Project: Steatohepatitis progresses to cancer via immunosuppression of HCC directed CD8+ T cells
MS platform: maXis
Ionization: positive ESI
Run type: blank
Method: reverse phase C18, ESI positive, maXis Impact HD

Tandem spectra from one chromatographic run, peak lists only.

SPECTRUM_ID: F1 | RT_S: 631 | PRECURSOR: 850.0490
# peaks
115.0734 7.6%
139.0190 7.6%
150.0668 11.3%
173.0111 8.3%
183.1024 8.6%
184.0757 8.6%
186.0112 8.3%
297.9350 10.1%
313.2726 14.1%
319.9373 10.7%
346.9753 8.0%
353.2187 9.2%
524.0756 8.0%
675.9811 11.9%
676.9784 9.5%
748.4611 11.9%
807.8841 10.7%
808.0038 100.0%
809.0137 15.6%
847.5555 14.4%
847.6861 14.4%
850.0476 21.7%

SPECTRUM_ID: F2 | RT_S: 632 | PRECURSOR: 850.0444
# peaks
177.1676 7.2%
181.0966 10.8%
184.0769 15.0%
195.0043 7.2%
204.0881 9.9%
227.0059 7.5%
254.9668 8.1%
256.9731 7.5%
313.2745 10.2%
342.9089 9.6%
573.3132 8.1%
589.5307 7.8%
613.8726 7.8%
634.7987 7.5%
675.9701 8.4%
795.6494 10.2%
796.5766 8.1%
804.5779 8.1%
808.0056 100.0%
809.0229 37.5%
847.5467 19.5%
850.0355 23.4%

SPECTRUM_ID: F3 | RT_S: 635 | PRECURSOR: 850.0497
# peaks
125.0013 8.4%
175.9925 7.0%
204.0949 12.9%
257.9447 8.7%
313.1378 8.4%
313.2845 8.7%
446.1619 7.3%
496.2177 9.2%
566.6368 9.8%
589.5390 7.8%
747.9130 7.3%
782.6429 7.3%
793.4624 7.3%
807.7807 7.0%
807.9997 100.0%
809.0045 17.3%
838.9651 10.6%
846.5010 10.3%
847.5317 10.1%
847.7264 7.3%
848.5326 17.9%
850.0518 42.2%

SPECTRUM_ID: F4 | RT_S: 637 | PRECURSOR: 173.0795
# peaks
100.0627 4.2%
125.9632 6.8%
126.1292 9.1%
130.0621 11.7%
150.0158 7.1%
154.1072 6.5%
173.0799 100.0%

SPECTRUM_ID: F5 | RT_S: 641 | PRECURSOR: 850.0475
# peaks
80.9458 5.4%
181.0964 6.5%
183.1447 6.2%
184.0758 12.9%
204.0817 6.5%
246.0965 7.5%
280.1597 7.1%
299.9213 8.3%
333.1666 7.1%
457.2331 5.8%
461.2611 5.6%
506.3597 8.1%
508.2712 5.6%
563.9766 6.5%
577.5089 6.5%
675.9736 17.1%
693.5708 7.5%
807.9955 100.0%
808.9968 14.3%
844.0005 5.8%
846.6625 7.1%
850.0461 29.4%

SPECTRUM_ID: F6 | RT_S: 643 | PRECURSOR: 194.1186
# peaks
74.9279 7.0%
119.0757 7.6%
122.0816 8.2%
135.0496 21.5%
138.9043 7.3%
169.9558 7.0%
171.0561 8.5%
176.9751 7.6%
182.1130 12.3%
194.1200 100.0%

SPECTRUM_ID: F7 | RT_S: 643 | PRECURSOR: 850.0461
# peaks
184.0729 33.4%
245.9417 11.3%
247.9347 10.9%
285.2472 17.8%
286.2560 12.7%
319.9292 13.1%
337.3312 10.2%
377.7140 10.9%
400.7451 15.6%
431.9512 17.5%
465.7598 10.2%
621.2766 11.3%
649.3488 10.5%
675.9803 33.1%
693.1522 10.2%
695.9820 12.7%
755.5257 10.5%
807.9439 14.9%
808.0119 100.0%
809.0182 34.2%
847.5324 10.5%
850.0432 48.0%

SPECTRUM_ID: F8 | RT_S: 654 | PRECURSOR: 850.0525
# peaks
158.0889 8.5%
163.1496 8.2%
176.9984 9.7%
184.0743 25.2%
204.0916 11.4%
228.1325 8.2%
269.8738 8.2%
323.8600 9.1%
389.3067 8.5%
429.9701 11.7%
556.2823 9.7%
563.9684 11.1%
583.9671 10.0%
627.9379 8.8%
672.6083 10.3%
675.8953 8.8%
756.5113 8.8%
807.9958 100.0%
809.0045 10.6%
846.9335 9.4%
847.5787 10.0%
850.0439 27.6%

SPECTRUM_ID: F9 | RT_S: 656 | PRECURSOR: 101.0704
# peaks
100.0753 46.9%
100.5114 14.7%
101.0698 100.0%
101.2468 4.6%

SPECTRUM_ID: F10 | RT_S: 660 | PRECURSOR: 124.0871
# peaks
123.0518 6.1%
123.0934 10.0%
123.9632 1.8%
124.0397 53.4%
124.0874 100.0%

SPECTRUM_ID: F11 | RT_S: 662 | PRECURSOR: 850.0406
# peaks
87.0442 8.4%
184.0741 34.4%
194.9783 13.2%
195.0094 14.4%
204.0828 15.0%
215.1470 7.8%
258.1557 8.4%
272.0277 10.2%
343.0309 9.0%
359.9444 8.7%
520.8539 8.7%
523.9529 8.7%
543.9664 12.9%
677.4543 9.0%
756.4616 8.4%
804.4383 14.7%
808.0037 100.0%
808.9927 14.4%
810.0128 13.8%
810.7424 9.9%
847.5709 14.4%
850.0496 55.4%

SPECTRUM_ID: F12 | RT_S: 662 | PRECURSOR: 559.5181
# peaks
90.9773 6.0%
129.1006 4.4%
156.1052 6.3%
184.0763 3.7%
225.0488 3.9%
233.0240 5.3%
234.9828 4.0%
249.0267 4.7%
257.1733 6.0%
262.9032 4.4%
269.0102 3.9%
335.0179 3.9%
350.0301 6.0%
412.2197 3.7%
419.8259 6.5%
435.3015 6.0%
465.0018 5.6%
484.4928 5.1%
490.3589 4.0%
522.8395 4.9%
557.3979 5.1%
559.5164 100.0%

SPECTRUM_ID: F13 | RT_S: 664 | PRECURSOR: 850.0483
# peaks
120.0856 8.8%
129.0899 7.7%
136.0793 8.0%
184.0758 53.6%
195.0047 13.1%
204.0873 13.1%
205.0902 7.7%
215.9648 8.0%
306.2130 15.2%
322.0190 11.7%
325.1890 8.5%
517.3019 10.7%
543.9747 8.5%
675.9638 16.5%
676.9732 8.3%
693.9822 12.8%
696.3838 7.7%
737.4835 9.3%
795.6107 8.3%
807.9945 100.0%
809.0213 36.3%
850.0545 44.8%

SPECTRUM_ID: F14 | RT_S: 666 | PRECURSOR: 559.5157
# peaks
123.1171 5.5%
140.9796 5.2%
184.8913 5.7%
193.1239 4.4%
247.0978 4.2%
248.9641 3.9%
295.9993 5.5%
319.1786 4.6%
321.6852 4.8%
325.1619 3.7%
357.0652 3.7%
375.1215 4.8%
376.0844 4.8%
421.9997 4.8%
444.0402 4.2%
453.7486 5.0%
522.1580 3.9%
531.1664 4.6%
557.1663 4.4%
557.2313 4.8%
557.5139 8.3%
559.5183 100.0%

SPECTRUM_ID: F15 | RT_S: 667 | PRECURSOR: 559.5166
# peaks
132.0707 4.5%
137.0699 3.5%
175.0398 5.0%
176.0448 3.7%
205.9956 4.3%
218.8956 3.5%
233.0221 5.0%
285.0108 4.3%
331.2899 7.8%
335.1605 4.3%
353.2601 4.5%
357.0643 5.0%
375.0092 4.3%
385.1573 4.3%
417.3326 5.4%
417.7747 5.8%
424.9155 3.9%
481.1606 4.5%
507.4072 5.0%
513.2123 4.5%
557.2785 4.5%
559.5198 100.0%

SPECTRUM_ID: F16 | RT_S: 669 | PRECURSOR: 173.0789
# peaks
96.0767 3.1%
97.0991 4.9%
130.0629 4.3%
131.0836 4.3%
133.9234 1.8%
148.9428 2.8%
149.9445 4.2%
151.9390 3.7%
154.9710 9.5%
155.9722 3.7%
166.9555 3.1%
173.0797 100.0%

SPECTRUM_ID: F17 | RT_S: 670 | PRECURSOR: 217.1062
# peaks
80.9482 7.0%
88.0741 9.9%
133.9278 8.1%
151.9417 8.8%
160.0893 7.7%
174.9598 10.9%
217.1071 100.0%

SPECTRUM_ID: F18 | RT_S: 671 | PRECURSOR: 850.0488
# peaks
99.0793 8.8%
101.0955 10.1%
106.0153 8.5%
129.1024 10.4%
132.9879 8.5%
135.1077 9.5%
161.1260 11.0%
184.0774 24.0%
220.1371 13.6%
391.9349 10.4%
476.1931 8.8%
517.2841 12.3%
563.9785 15.1%
566.3462 12.0%
628.9634 8.5%
649.4282 9.1%
675.9977 9.8%
806.9169 9.1%
807.9948 100.0%
809.0013 12.0%
847.6880 14.2%
850.0571 17.0%

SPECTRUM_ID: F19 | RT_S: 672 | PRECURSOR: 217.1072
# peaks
80.9446 4.0%
90.9726 5.2%
113.8563 8.3%
115.9683 5.4%
120.1299 3.3%
133.9301 5.0%
135.0911 7.8%
135.9187 4.5%
136.0863 4.0%
143.1052 11.6%
151.0992 4.7%
151.9418 24.8%
165.9946 4.7%
174.9576 8.0%
176.9498 7.3%
177.0085 5.9%
192.9689 6.4%
198.1300 4.0%
202.1596 5.2%
217.1054 100.0%

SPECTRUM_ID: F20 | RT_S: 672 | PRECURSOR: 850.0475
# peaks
99.0814 7.1%
125.0753 7.6%
159.9704 7.6%
176.9939 7.3%
184.0742 21.7%
194.9999 11.4%
250.9171 10.6%
359.2059 11.6%
431.3527 7.3%
517.3000 11.9%
523.9652 7.3%
543.9626 11.1%
563.9719 9.9%
577.5150 8.1%
616.5353 10.6%
635.9670 7.3%
791.1331 7.3%
807.3903 8.3%
807.9971 100.0%
809.0109 10.6%
847.5442 7.8%
850.0487 35.1%

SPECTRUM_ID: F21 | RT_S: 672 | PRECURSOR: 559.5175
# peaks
87.0432 3.3%
139.0728 3.5%
178.0363 2.6%
215.1245 3.0%
243.1727 6.2%
271.9365 3.0%
296.8941 2.5%
313.2465 3.7%
360.8663 2.6%
370.1834 2.8%
374.0920 3.1%
382.8565 2.7%
390.2825 3.6%
414.7964 3.6%
428.4585 2.6%
433.3015 3.0%
445.7419 2.5%
519.2062 2.7%
529.3749 2.6%
541.4438 2.8%
556.3589 4.4%
559.5172 100.0%

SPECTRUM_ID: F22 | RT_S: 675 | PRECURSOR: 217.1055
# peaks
80.9442 11.8%
86.0951 16.7%
96.0802 6.4%
133.9249 11.8%
149.0171 11.8%
151.9476 8.3%
153.9389 10.3%
171.9399 11.3%
174.9627 12.3%
175.0394 14.7%
175.9566 14.2%
188.0937 11.8%
192.9646 9.8%
194.9641 14.2%
204.0813 8.8%
215.0944 12.3%
217.1068 100.0%

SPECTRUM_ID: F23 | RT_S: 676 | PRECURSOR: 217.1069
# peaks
135.9308 11.0%
151.9444 12.5%
156.9926 11.4%
169.9510 6.8%
195.1187 12.1%
217.1042 100.0%

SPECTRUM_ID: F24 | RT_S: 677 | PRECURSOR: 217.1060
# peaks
74.9346 6.2%
80.9474 5.6%
90.9745 6.8%
121.0783 8.0%
134.8878 5.9%
151.9388 13.6%
157.1230 7.4%
169.9553 8.9%
171.9504 10.5%
174.9566 10.5%
193.9641 6.5%
194.9667 4.0%
212.9980 5.6%
215.1005 7.1%
217.1053 100.0%

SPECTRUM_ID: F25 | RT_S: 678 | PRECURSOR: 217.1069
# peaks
90.9749 24.6%
102.0882 10.2%
122.0993 9.9%
133.9285 31.3%
135.9243 8.5%
151.9397 26.8%
157.1237 9.2%
173.0806 7.4%
193.9918 16.6%
198.9399 3.9%
217.1087 100.0%

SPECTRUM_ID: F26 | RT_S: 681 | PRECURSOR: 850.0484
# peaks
184.0753 27.1%
195.0030 5.7%
231.1543 6.3%
245.9540 6.3%
260.9574 5.9%
283.0141 5.9%
313.2795 7.1%
339.3170 6.5%
491.3710 7.5%
622.4333 13.0%
646.4401 5.5%
655.9478 5.1%
675.9593 6.5%
677.0045 8.3%
677.9603 5.7%
797.5179 5.7%
808.0037 100.0%
809.0103 11.5%
846.2946 5.5%
847.5434 6.9%
848.4589 6.1%
850.0441 44.3%

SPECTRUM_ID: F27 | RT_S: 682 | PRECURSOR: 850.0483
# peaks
124.0757 6.3%
184.0742 17.3%
195.0008 11.9%
205.0873 6.9%
269.0415 7.6%
299.9305 6.7%
339.2677 6.3%
342.9250 7.1%
383.6555 6.9%
494.9288 8.0%
533.3009 6.7%
563.9677 8.4%
569.0414 7.6%
675.6492 6.1%
675.9888 11.5%
807.9937 100.0%
809.0049 11.5%
833.5627 6.9%
846.5353 9.1%
847.5633 6.1%
847.6917 11.0%
850.0388 30.5%

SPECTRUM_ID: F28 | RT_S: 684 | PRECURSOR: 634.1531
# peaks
223.0651 8.2%
224.0588 8.6%
225.0424 12.2%
225.0656 8.4%
226.0623 9.3%
277.1494 5.9%
283.0578 5.7%
299.0686 9.8%
356.0757 12.9%
358.0651 11.4%
360.0251 6.1%
372.1117 16.3%
373.1006 26.1%
374.1063 16.5%
375.1010 11.8%
400.0920 5.7%
447.1106 7.3%
449.1252 7.3%
489.4078 5.7%
613.5745 6.4%
632.4122 7.0%
634.1492 100.0%

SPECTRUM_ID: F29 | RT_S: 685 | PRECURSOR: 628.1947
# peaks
167.0563 11.3%
207.0314 11.7%
223.0638 66.2%
225.0452 31.5%
226.0439 11.4%
267.0012 13.3%
281.0495 21.1%
283.0316 10.3%
285.0115 29.3%
297.0819 21.9%
299.0652 65.7%
300.0620 17.1%
355.0699 86.0%
356.0706 28.9%
357.0787 13.7%
359.0276 15.6%
360.0251 11.1%
371.1010 100.0%
372.1012 31.7%
373.1015 14.3%
445.1204 42.3%
446.1265 15.6%

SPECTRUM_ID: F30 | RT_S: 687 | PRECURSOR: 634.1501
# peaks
128.9526 31.3%
167.0544 39.8%
168.0585 32.5%
195.0089 39.8%
209.0339 79.6%
216.0273 31.3%
221.1551 42.2%
225.0581 37.3%
226.0448 78.3%
227.0468 39.8%
286.0140 75.9%
299.0695 100.0%
300.0620 62.7%
356.0687 55.4%
371.0966 69.9%
373.1111 81.9%
374.0869 35.0%
375.1037 44.6%
448.1062 38.5%
598.4033 36.1%
604.8434 42.2%
631.8763 33.7%

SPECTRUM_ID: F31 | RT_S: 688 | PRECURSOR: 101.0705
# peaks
100.0012 6.9%
100.0761 26.7%
101.0249 6.3%
101.0709 100.0%

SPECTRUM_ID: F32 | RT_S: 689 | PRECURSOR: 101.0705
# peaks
98.0057 19.2%
101.0712 100.0%

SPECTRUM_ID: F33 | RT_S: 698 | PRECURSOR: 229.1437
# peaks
86.0929 14.7%
146.9608 11.7%
148.0848 8.2%
157.1245 13.9%
163.0101 14.3%
175.1372 19.0%
186.9794 10.8%
206.9853 5.2%
211.1710 9.1%
229.1431 100.0%

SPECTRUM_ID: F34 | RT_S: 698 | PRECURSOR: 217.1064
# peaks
90.9780 5.3%
133.9311 4.5%
135.9261 12.4%
137.9220 9.2%
141.0526 5.8%
151.9404 7.9%
153.9351 10.8%
174.1267 5.8%
174.9565 8.4%
175.9629 7.9%
192.9690 7.9%
217.1035 100.0%

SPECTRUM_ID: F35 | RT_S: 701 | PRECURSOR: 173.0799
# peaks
89.9042 7.2%
125.9657 8.1%
130.0625 12.5%
131.9301 9.0%
131.9487 3.9%
132.1021 6.6%
133.9312 5.1%
151.9402 3.3%
163.9720 6.9%
173.0812 100.0%

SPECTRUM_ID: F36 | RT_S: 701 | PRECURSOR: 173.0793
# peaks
102.0540 3.9%
109.0970 3.9%
125.9655 4.2%
130.0609 5.0%
151.9393 11.1%
154.9631 5.7%
155.9773 4.1%
173.0805 100.0%

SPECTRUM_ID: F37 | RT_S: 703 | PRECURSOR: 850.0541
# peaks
118.0883 8.1%
184.0785 15.8%
245.0807 9.1%
273.1977 11.2%
399.3146 6.5%
475.2982 9.3%
481.2186 6.5%
496.8096 6.9%
498.7885 6.7%
554.8779 7.2%
563.7863 8.4%
599.4814 6.5%
654.3123 8.1%
807.7354 7.9%
807.8947 7.9%
808.0037 100.0%
809.0040 12.9%
844.3459 7.2%
845.6314 9.8%
847.6417 9.8%
847.7042 6.9%
850.0441 39.5%

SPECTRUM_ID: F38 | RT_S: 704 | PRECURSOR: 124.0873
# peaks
84.0428 2.4%
124.0883 100.0%

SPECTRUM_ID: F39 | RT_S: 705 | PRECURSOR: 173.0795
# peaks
130.0644 14.2%
143.9907 3.6%
151.9315 3.8%
153.9613 7.4%
173.0804 100.0%

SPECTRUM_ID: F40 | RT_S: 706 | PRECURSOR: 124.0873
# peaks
97.3294 2.0%
124.0875 100.0%

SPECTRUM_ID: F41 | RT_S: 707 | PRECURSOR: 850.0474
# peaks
135.1196 11.3%
137.0952 11.7%
168.0503 9.3%
175.0354 10.0%
175.1358 10.7%
184.0762 40.3%
190.1103 11.3%
247.8224 10.0%
411.9413 10.0%
437.9802 12.0%
438.2882 12.7%
471.9966 11.7%
505.3291 12.7%
583.3268 11.0%
677.0094 12.7%
677.4512 9.7%
682.4385 9.3%
808.0051 100.0%
809.0190 18.3%
836.5657 10.0%
846.9614 10.3%
850.0515 39.7%

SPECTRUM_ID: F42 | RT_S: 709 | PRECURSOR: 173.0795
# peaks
113.0382 7.6%
130.0599 6.0%
133.1055 5.0%
133.9235 7.9%
148.9418 5.2%
150.9657 5.5%
151.9461 5.2%
154.9653 4.2%
165.1742 12.6%
173.0801 100.0%

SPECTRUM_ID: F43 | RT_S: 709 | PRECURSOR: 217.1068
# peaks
80.9476 9.2%
92.9013 4.6%
106.0687 15.3%
116.0880 6.1%
133.0796 7.7%
133.9287 7.3%
146.0721 12.6%
151.9398 36.4%
152.8858 14.9%
175.0361 10.0%
176.9532 11.1%
177.1354 6.1%
199.1318 6.5%
217.1066 100.0%

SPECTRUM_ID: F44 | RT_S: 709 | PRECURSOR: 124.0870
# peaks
91.0225 2.4%
124.0868 100.0%

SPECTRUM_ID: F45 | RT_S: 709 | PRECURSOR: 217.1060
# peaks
80.9453 10.7%
116.1058 4.8%
133.9283 3.7%
133.9748 4.4%
145.1026 5.4%
151.9460 3.0%
153.9346 5.4%
174.9506 4.4%
190.1558 3.3%
192.9714 6.9%
194.9823 2.4%
197.0475 3.1%
215.1293 3.3%
217.1082 100.0%

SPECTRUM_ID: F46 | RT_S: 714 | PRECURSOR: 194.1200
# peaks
82.0270 11.4%
93.0595 7.9%
120.0783 7.9%
126.0650 5.6%
126.9725 6.4%
135.0486 23.4%
138.0907 5.8%
140.9066 5.8%
152.9369 5.8%
154.0208 9.4%
154.9722 8.2%
155.0833 4.7%
166.9876 13.5%
170.9851 5.3%
174.9820 8.2%
176.9512 7.6%
194.1190 100.0%

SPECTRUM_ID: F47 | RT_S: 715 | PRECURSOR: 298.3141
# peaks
80.9467 15.5%
109.1039 8.6%
115.0355 12.5%
115.9593 8.2%
174.1107 6.9%
184.8906 14.7%
194.9519 13.8%
217.8825 10.8%
233.9022 18.1%
240.2405 10.8%
251.9149 10.8%
252.8810 18.5%
254.9115 9.5%
256.9210 9.5%
259.8847 7.8%
282.7345 6.5%
298.3109 100.0%

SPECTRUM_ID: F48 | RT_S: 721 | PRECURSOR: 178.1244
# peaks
100.0406 8.8%
106.8933 8.6%
119.0436 6.7%
120.0499 6.7%
135.9226 13.1%
169.0554 6.7%
178.1258 100.0%

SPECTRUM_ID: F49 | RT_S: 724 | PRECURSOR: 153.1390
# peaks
135.0628 9.6%
153.1401 100.0%

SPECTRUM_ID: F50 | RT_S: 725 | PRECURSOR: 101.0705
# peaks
98.0081 4.3%
101.0711 100.0%

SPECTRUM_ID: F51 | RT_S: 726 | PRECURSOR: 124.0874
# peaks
115.9624 1.8%
124.0875 100.0%

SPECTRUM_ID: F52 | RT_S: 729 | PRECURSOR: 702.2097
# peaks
167.0570 12.0%
184.0742 14.7%
223.0650 24.9%
225.0418 20.5%
267.0002 9.5%
281.0507 10.8%
285.0089 29.4%
297.0854 11.0%
299.0595 25.5%
300.0669 10.9%
301.0603 13.0%
355.0698 39.9%
356.0690 11.0%
359.0265 34.7%
371.1019 100.0%
372.1026 14.8%
429.0967 18.8%
430.0918 13.0%
445.1208 57.6%
446.1169 25.0%
698.9583 9.3%
702.2165 12.2%

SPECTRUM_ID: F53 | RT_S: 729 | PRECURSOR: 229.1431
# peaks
119.9715 5.1%
128.9656 9.7%
148.0728 8.6%
148.0858 8.2%
149.0723 8.9%
157.1232 5.4%
175.1476 6.2%
184.8867 6.6%
190.1225 9.3%
229.1439 100.0%

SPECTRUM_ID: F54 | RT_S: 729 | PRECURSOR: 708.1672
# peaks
91.0570 16.9%
184.0744 18.8%
223.0650 11.1%
225.0427 27.7%
283.0534 19.7%
287.0143 17.2%
297.0841 11.5%
300.0754 13.7%
355.0710 18.5%
357.0720 12.7%
360.0441 15.0%
361.0241 9.9%
373.0955 15.9%
374.0940 25.8%
399.2533 11.5%
430.0825 11.1%
447.1257 13.1%
447.3233 9.6%
535.3254 10.2%
705.8446 10.8%
706.4833 12.4%
708.1683 100.0%

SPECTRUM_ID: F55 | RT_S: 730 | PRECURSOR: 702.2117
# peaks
184.0773 13.4%
223.0654 44.9%
224.0656 10.7%
225.0444 26.5%
281.0484 13.8%
285.0128 37.4%
286.0114 12.2%
297.0846 21.2%
298.0801 9.8%
299.0615 25.0%
341.0165 9.9%
355.0742 48.3%
359.0276 30.8%
371.1040 100.0%
372.1016 24.1%
373.1006 11.4%
429.0873 23.4%
430.0907 11.2%
431.0804 10.2%
445.1209 56.0%
446.1176 18.6%
447.1102 10.4%

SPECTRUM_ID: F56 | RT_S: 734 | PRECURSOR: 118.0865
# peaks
75.9337 4.4%
118.0867 100.0%

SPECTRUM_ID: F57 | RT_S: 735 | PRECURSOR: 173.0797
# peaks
130.0614 11.8%
144.1069 5.2%
148.0845 2.3%
154.0133 4.3%
156.0852 3.0%
169.9546 4.3%
173.0794 100.0%

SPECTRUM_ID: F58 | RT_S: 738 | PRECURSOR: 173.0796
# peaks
130.0629 12.0%
130.9693 3.8%
137.9235 3.6%
144.1022 4.8%
145.9594 3.8%
173.0798 100.0%

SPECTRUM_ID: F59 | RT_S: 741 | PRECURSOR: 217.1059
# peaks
82.0321 17.3%
90.9756 20.0%
95.0854 8.6%
117.9610 17.3%
133.9309 16.4%
135.9193 10.0%
151.9428 17.7%
157.0240 5.0%
174.9579 9.1%
176.0795 11.8%
177.0903 9.1%
183.9535 11.8%
192.9666 6.8%
194.9674 10.5%
217.1043 100.0%

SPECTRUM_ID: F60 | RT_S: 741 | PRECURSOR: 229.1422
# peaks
115.9785 7.6%
131.9688 7.9%
142.9522 7.3%
142.9906 6.7%
147.9527 7.3%
157.1221 6.7%
167.0656 8.5%
171.0850 7.6%
175.1261 5.5%
181.8288 4.9%
184.8885 11.3%
185.0922 9.8%
186.9546 5.8%
186.9790 4.9%
194.9782 9.8%
200.9659 8.8%
204.9951 6.4%
209.9951 9.1%
222.9991 6.4%
229.1451 100.0%

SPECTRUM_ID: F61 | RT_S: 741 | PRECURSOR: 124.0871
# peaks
122.0811 1.4%
124.0870 100.0%

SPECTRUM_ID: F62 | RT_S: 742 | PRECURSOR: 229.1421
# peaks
119.9749 7.1%
129.0672 6.8%
142.9935 5.9%
145.9529 9.5%
149.0691 9.2%
186.9697 8.6%
211.1286 13.3%
215.0876 8.9%
229.1430 100.0%

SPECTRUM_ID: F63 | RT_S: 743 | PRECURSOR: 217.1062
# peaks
80.9459 17.9%
90.9749 16.9%
101.9648 6.4%
133.9250 5.4%
136.9272 3.8%
147.0924 6.1%
151.1284 10.2%
174.9554 11.5%
175.0363 10.5%
176.9507 10.5%
217.1033 100.0%
